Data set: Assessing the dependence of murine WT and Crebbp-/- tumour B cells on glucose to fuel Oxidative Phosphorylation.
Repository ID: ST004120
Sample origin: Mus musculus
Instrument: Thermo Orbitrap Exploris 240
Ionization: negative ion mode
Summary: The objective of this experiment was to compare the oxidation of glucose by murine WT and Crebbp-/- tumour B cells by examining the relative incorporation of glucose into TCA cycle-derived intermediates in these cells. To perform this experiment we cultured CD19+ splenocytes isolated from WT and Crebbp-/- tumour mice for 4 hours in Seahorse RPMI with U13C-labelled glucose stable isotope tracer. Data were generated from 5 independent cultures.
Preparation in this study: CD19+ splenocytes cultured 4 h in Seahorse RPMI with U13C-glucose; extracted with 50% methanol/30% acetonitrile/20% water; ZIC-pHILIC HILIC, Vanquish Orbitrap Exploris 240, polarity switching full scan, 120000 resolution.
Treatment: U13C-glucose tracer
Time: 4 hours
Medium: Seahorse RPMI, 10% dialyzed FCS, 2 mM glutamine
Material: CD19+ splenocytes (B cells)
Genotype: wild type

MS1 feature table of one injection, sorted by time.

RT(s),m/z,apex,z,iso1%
469,127.051,1.9e5,-,-
469,195.906,1.9e5,-,-
469,292.059,1.8e5,-,-
469,239.093,4.1e4,-,-
469,351.060,4.1e4,-,-
470,524.201,2.0e5,1,20
470,291.131,1.1e5,-,-
470,318.130,7.6e4,-,-
470,265.021,7.3e4,-,-
470,481.164,7.1e4,-,-
470,335.109,4.9e4,-,-
470,345.023,4.9e4,-,-
470,172.061,4.0e4,-,-
470,378.994,3.9e4,-,-
470,145.066,3.9e4,-,-
470,262.145,3.1e4,-,-
471,329.078,5.6e4,-,-
471,735.289,5.5e4,-,-
471,146.059,5.1e4,-,-
471,538.101,4.2e4,-,-
471,568.241,3.8e4,-,-
472,277.115,5.5e4,-,-
472,467.149,5.4e4,-,-
472,678.237,3.2e4,-,-
473,299.097,5.2e5,1,10
473,510.185,1.3e5,-,-
473,721.274,3.9e4,-,-
473,315.063,3.1e4,-,-
473,165.058,8.8e4,-,-
473,321.079,7.3e4,-,-
474,342.134,4.4e5,1,14
474,113.036,3.3e5,-,-
474,553.222,8.5e4,-,-
474,342.072,6.3e4,-,-
474,226.996,6.0e4,-,-
474,187.004,5.8e4,-,-
474,496.169,5.5e4,-,-
474,251.005,4.6e4,-,-
475,285.082,3.1e5,1,8
475,320.090,2.5e5,1,9
475,153.028,1.7e5,-,-
475,193.021,1.2e5,-,-
475,382.989,9.2e4,-,-
475,306.011,9.1e4,1,26
475,300.081,6.4e4,-,-
475,307.064,4.8e4,-,-
475,258.992,4.7e4,-,-
475,314.097,4.1e4,-,-
475,193.014,3.8e4,-,-
475,575.204,3.3e4,-,-
476,346.056,6.2e5,1,14
476,351.073,1.7e5,1,21
476,557.144,6.1e4,-,-
476,341.109,5.9e4,-,-
476,368.038,5.8e4,-,-
476,132.043,3.1e4,-,-
477,272.883,3.4e5,-,-
477,232.925,3.1e5,-,-
477,116.929,2.3e5,-,-
477,195.051,1.0e5,-,-
477,292.892,5.2e4,-,-
477,233.924,4.7e4,-,-
478,194.940,5.4e4,-,-
478,167.054,4.0e4,-,-
478,154.051,3.5e4,-,-
478,155.947,3.1e4,-,-
479,156.943,5.7e4,-,-
479,228.932,3.2e4,-,-
480,154.947,3.0e5,-,-
480,662.102,1.7e5,-,-
480,235.954,9.2e4,-,-
480,208.935,8.8e4,-,-
480,258.921,6.9e4,-,-
480,312.011,6.4e4,-,-
480,313.931,6.0e4,-,-
480,411.090,5.3e4,-,-
480,222.915,3.9e4,-,-
480,540.054,3.5e4,-,-
480,188.939,3.3e4,-,-
480,545.070,3.3e4,-,-
481,198.954,1.1e5,-,-
481,122.968,6.7e4,-,-
481,321.130,6.6e4,-,-
481,310.902,5.8e4,-,-
481,366.035,4.9e4,-,-
482,667.119,1.4e5,1,23
482,336.898,8.7e4,-,-
482,324.094,7.1e4,-,-
482,561.128,5.6e4,-,-
482,406.902,5.4e4,-,-
482,372.022,4.4e4,-,-
482,210.932,3.4e4,-,-
483,311.093,1.8e5,-,-
483,350.040,1.4e5,-,-
483,344.023,7.8e4,-,-
483,167.054,3.8e4,-,-
483,217.072,3.3e4,-,-
483,366.005,3.1e4,-,-
484,517.164,2.9e5,1,21
484,539.146,2.2e5,1,18
484,321.087,1.4e5,1,13
484,173.046,1.3e5,-,-
484,635.143,9.1e4,1,35
484,272.089,6.8e4,-,-
484,344.032,5.7e4,-,-
484,728.252,4.4e4,-,-
484,750.235,4.3e4,-,-
484,410.050,3.8e4,-,-
484,657.125,3.8e4,-,-
484,76.520,3.2e4,-,-
484,824.248,3.1e4,-,-
485,613.160,1.1e5,1,30
485,307.074,8.4e4,-,-
485,663.105,4.5e4,-,-
485,426.035,4.3e4,-,-
485,312.972,3.8e4,-,-
485,846.231,3.1e4,-,-
486,304.061,9.8e4,-,-
486,488.027,4.6e4,-,-
486,328.925,4.0e4,-,-
486,519.075,3.8e4,-,-
486,203.056,3.7e4,-,-
487,379.116,3.2e5,1,14
487,497.093,1.6e5,1,18
487,708.182,6.4e4,-,-
487,152.535,6.1e4,-,-
487,475.099,3.2e4,-,-
488,475.111,1.4e5,1,22
488,99.045,9.8e4,-,-
488,241.996,7.7e4,-,-
488,461.160,5.0e4,-,-
488,172.000,3.7e4,-,-
488,207.066,3.1e4,-,-
489,129.019,5.3e5,-,-
489,188.056,6.4e4,-,-
489,191.056,5.5e4,-,-
489,491.076,4.8e4,-,-
489,401.960,3.6e4,-,-
489,147.045,3.1e4,-,-
489,453.136,3.1e4,-,-
490,183.971,4.7e5,-,-
490,245.971,4.6e5,-,-
490,272.883,3.6e5,-,-
490,195.906,2.6e5,-,-
490,201.981,1.2e5,-,-
490,305.045,9.6e4,-,-
490,169.031,7.6e4,-,-
490,189.040,6.5e4,-,-
490,227.961,5.8e4,-,-
490,350.860,4.9e4,-,-
490,379.978,4.4e4,-,-
490,184.971,4.1e4,-,-
490,515.044,3.7e4,-,-
490,360.048,3.5e4,-,-
491,331.055,1.4e5,-,-
491,266.005,1.1e5,-,-
491,147.043,8.9e4,-,-
491,353.037,7.4e4,-,-
491,166.023,6.5e4,-,-
491,477.093,5.8e4,-,-
491,265.148,5.4e4,-,-
491,528.080,4.6e4,-,-
491,689.187,4.0e4,-,-
491,539.085,4.0e4,-,-
491,317.057,3.5e4,-,-
491,159.030,3.1e4,-,-
492,102.056,5.6e5,1,6
492,526.169,4.8e5,1,26
492,74.025,3.2e5,-,-
492,331.046,3.0e5,1,16
492,568.222,2.1e5,1,23
492,104.035,2.0e5,1,13
492,353.028,1.6e5,1,15
492,149.056,1.2e5,-,-
492,506.098,1.1e5,1,27
492,165.058,1.0e5,-,-
492,110.985,1.0e5,-,-
492,337.050,9.8e4,-,-
492,250.020,8.6e4,-,-
492,590.204,8.3e4,-,-
492,327.997,7.9e4,-,-
492,280.020,7.2e4,-,-
492,478.099,6.6e4,-,-
492,695.206,6.4e4,-,-
492,261.073,6.4e4,-,-
492,542.132,5.8e4,-,-
492,484.103,5.4e4,-,-
492,522.062,5.4e4,-,-
492,711.168,5.1e4,-,-
492,244.023,4.9e4,-,-
492,192.023,4.8e4,-,-
492,491.108,3.9e4,-,-
492,121.041,3.8e4,-,-
492,317.066,3.5e4,-,-
492,188.963,3.4e4,-,-
492,398.988,3.0e4,-,-
493,91.022,5.2e5,-,-
493,548.151,2.3e5,1,26
493,359.045,1.5e5,-,-
493,293.099,1.4e5,-,-
493,484.116,1.1e5,-,-
493,500.081,9.4e4,-,-
493,737.258,6.8e4,-,-
493,425.136,5.6e4,-,-
493,717.188,5.0e4,-,-
493,322.073,4.9e4,-,-
493,390.981,4.4e4,-,-
493,204.051,4.3e4,-,-
493,396.166,4.3e4,-,-
493,326.125,3.8e4,-,-
493,322.008,3.7e4,-,-
493,423.985,3.5e4,-,-
493,243.062,3.4e4,-,-
493,542.143,3.3e4,-,-
493,313.004,3.1e4,-,-
493,316.078,3.0e4,-,-
494,214.049,4.2e5,1,6
494,202.003,1.7e5,-,-
494,146.050,1.5e5,1,16
494,186.026,8.2e4,-,-
494,383.084,7.3e4,-,-
494,106.041,6.6e4,-,-
494,506.085,4.4e4,-,-
495,116.929,4.8e5,-,-
495,320.011,4.7e5,-,-
495,397.988,2.1e5,-,-
495,192.911,1.1e5,-,-
495,184.002,9.1e4,-,-
495,321.010,4.2e4,-,-
495,759.239,4.1e4,-,-
495,435.040,3.3e4,-,-
496,307.115,6.8e4,-,-
496,201.040,3.8e4,-,-
496,226.018,3.7e4,-,-
496,570.133,3.5e4,-,-
497,208.020,1.9e5,-,-
497,209.030,1.6e5,-,-
497,357.071,8.9e4,-,-
497,267.072,8.7e4,-,-
497,273.992,7.3e4,-,-
498,272.883,4.2e5,-,-
498,195.906,3.1e5,-,-
498,206.047,1.9e5,-,-
498,232.925,1.3e5,-,-
498,117.929,1.2e5,-,-
498,341.993,3.7e4,-,-
498,411.090,3.4e4,-,-
498,406.902,3.3e4,-,-
499,154.947,1.4e5,-,-
499,351.094,1.0e5,-,-
499,377.142,1.0e5,-,-
499,329.112,7.8e4,-,-
499,173.958,6.7e4,-,-
499,122.968,4.8e4,-,-
499,540.200,4.0e4,-,-
499,208.935,4.0e4,-,-
499,355.098,3.9e4,-,-
499,162.960,3.6e4,-,-
499,278.001,3.5e4,-,-
499,290.029,3.4e4,-,-
499,328.925,3.2e4,-,-
500,174.955,4.5e4,-,-
500,562.182,4.4e4,-,-
500,343.063,3.9e4,-,-
500,286.014,3.9e4,-,-
500,240.022,3.7e4,-,-
500,166.058,3.7e4,-,-
500,272.019,3.5e4,-,-
500,170.102,3.2e4,-,-
501,349.120,1.6e5,-,-
501,298.914,3.5e4,-,-
501,244.059,6.0e5,1,8
501,88.040,5.6e5,-,-
501,116.929,5.3e5,-,-
501,182.059,4.3e5,1,7
501,301.065,2.1e5,1,18
501,78.959,1.6e5,-,-
501,280.036,4.7e4,-,-
501,180.952,3.5e4,-,-
502,337.078,2.1e5,-,-
502,548.166,6.6e4,-,-
502,323.047,4.9e4,-,-
502,359.060,4.6e4,-,-
502,166.041,3.3e4,-,-
502,122.985,3.1e4,-,-
503,135.040,2.3e5,-,-
503,492.098,4.7e4,-,-
503,653.182,3.6e4,-,-
504,315.096,2.7e5,1,12
504,165.058,9.9e4,-,-
504,526.184,8.4e4,-,-
504,130.051,8.4e4,-,-
504,393.074,4.2e4,-,-
504,160.062,3.7e4,-,-
504,836.223,3.6e4,-,-
505,115.004,5.2e5,1,6
505,154.012,3.5e5,1,11
505,625.136,1.0e5,-,-
505,290.060,8.5e4,-,-
505,83.014,4.9e4,-,-
505,631.200,4.5e4,-,-
505,156.030,4.2e4,-,-
505,619.118,3.5e4,-,-
505,328.983,3.0e4,-,-
506,114.020,2.6e5,-,-
506,448.134,1.1e5,-,-
506,681.204,9.9e4,1,30
506,324.997,9.9e4,-,-
506,470.116,8.4e4,-,-
506,325.006,5.4e4,-,-
506,597.089,4.9e4,-,-
506,313.981,4.3e4,-,-
506,127.051,3.9e4,-,-
506,195.997,3.7e4,-,-
506,659.222,3.7e4,-,-
506,391.023,3.1e4,-,-
507,73.030,5.0e5,-,-
507,436.052,2.4e5,1,20
507,303.024,1.8e5,-,-
507,303.015,1.7e5,-,-
507,265.068,9.1e4,-,-
507,464.051,9.1e4,1,29
507,442.057,6.6e4,-,-
507,458.043,6.6e4,-,-
507,289.026,6.1e4,-,-
507,420.075,5.5e4,-,-
507,591.072,4.8e4,-,-
507,619.071,3.7e4,-,-
507,613.053,3.1e4,-,-
508,442.069,4.3e5,1,18
508,498.137,3.3e5,1,18
508,309.032,3.0e5,1,14
508,520.119,2.0e5,1,21
508,458.034,1.3e5,-,-
508,251.989,8.8e4,-,-
508,653.158,8.0e4,-,-
508,669.121,6.4e4,-,-
508,647.140,5.4e4,-,-
508,480.016,5.3e4,-,-
508,463.077,5.3e4,-,-
508,498.125,5.1e4,-,-
508,514.101,4.8e4,-,-
508,464.038,4.7e4,-,-
508,407.008,4.7e4,-,-
508,409.969,4.7e4,-,-
508,461.096,4.1e4,-,-
508,525.069,3.8e4,-,-
508,320.988,3.6e4,-,-
509,132.034,1.9e5,-,-
509,554.206,1.2e5,1,26
509,133.027,9.6e4,-,-
509,236.004,8.7e4,-,-
509,309.019,7.8e4,-,-
509,709.226,7.6e4,-,-
509,675.140,6.9e4,-,-
509,313.004,3.3e4,-,-
510,154.012,4.3e5,-,-
510,103.999,2.7e5,-,-
510,187.988,1.8e5,-,-
510,331.014,1.1e5,-,-
510,172.010,8.1e4,-,-
511,169.986,6.9e4,-,-
511,321.074,5.6e4,-,-
511,186.041,4.6e4,-,-
511,132.035,4.0e4,-,-
512,365.100,2.7e5,1,14
512,194.005,2.4e5,-,-
512,305.995,2.3e5,-,-
512,259.976,6.7e4,-,-
513,195.906,5.4e5,-,-
513,231.955,2.2e5,-,-
513,334.126,1.7e5,-,-
513,192.911,1.7e5,-,-
513,273.883,1.6e5,-,-
513,343.056,9.4e4,-,-
513,143.976,8.7e4,-,-
513,132.034,7.8e4,-,-
513,227.980,7.4e4,-,-
513,576.188,6.6e4,-,-
513,327.977,4.2e4,-,-
513,212.003,3.1e4,-,-
514,383.973,1.6e5,-,-
514,117.929,1.1e5,-,-
514,123.946,3.9e4,-,-
515,165.058,1.0e5,-,-
515,167.054,3.1e4,-,-
516,293.952,3.6e4,-,-
517,298.914,6.8e4,-,-
517,286.912,4.9e4,-,-
517,134.973,3.9e4,-,-
518,76.970,4.7e5,-,-
518,208.935,1.1e5,-,-
518,411.090,7.2e4,-,-
518,210.932,5.7e4,-,-
518,352.997,4.5e4,-,-
518,412.074,3.4e4,-,-
518,292.016,3.3e4,-,-
518,335.902,3.2e4,-,-
519,173.958,3.9e5,-,-
519,95.980,2.2e5,-,-
